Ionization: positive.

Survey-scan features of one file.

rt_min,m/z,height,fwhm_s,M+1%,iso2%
13.93,443.347,2.3e1,4,-,-
13.94,144.986,1.7e1,5,-,-
13.94,114.022,1.4e1,6,-,-
13.94,113.016,4.0e1,10,-,-
13.94,918.518,1.6e1,5,-,-
13.95,552.544,1.6e1,4,-,-
13.96,270.105,8.7e1,4,-,-
13.97,579.194,5.0e1,5,-,-
13.98,141.002,4.7e1,8,-,-
13.98,917.541,3.9e1,5,-,-
13.98,291.618,3.7e1,8,-,-
13.98,594.606,2.1e1,6,-,-
13.98,100.014,2.0e1,5,-,-
13.98,241.894,1.8e1,5,-,-
13.98,538.540,1.7e1,2,-,-
13.98,620.613,1.6e1,4,-,-
13.98,284.916,1.5e1,5,-,-
13.99,511.244,4.6e1,3,-,-
13.99,947.532,2.4e1,5,-,-
13.99,138.977,1.8e1,8,-,-
13.99,466.276,1.1e2,19,-,-
13.99,302.983,1.1e2,4,-,-
13.99,182.972,8.7e1,9,-,-
13.99,435.254,2.2e1,5,-,-
14.00,619.133,1.2e1,4,-,-
14.00,604.584,1.2e1,5,-,-
14.01,186.984,4.6e1,11,-,-
14.01,580.207,3.6e1,3,-,-
14.01,165.994,2.8e1,5,-,-
14.01,438.392,2.0e1,7,-,-
14.01,532.350,1.1e1,6,-,-
14.03,302.990,1.1e2,19,-,-
14.04,987.544,8.6e1,4,-,-
14.04,537.198,7.9e1,12,-,-
14.05,141.980,7.9e1,8,-,-
14.05,115.967,2.2e1,4,-,-
14.05,582.230,2.0e1,5,-,-
14.05,604.607,1.3e1,4,-,-
14.05,536.194,5.2e1,10,-,-
14.05,101.074,3.5e1,8,-,-
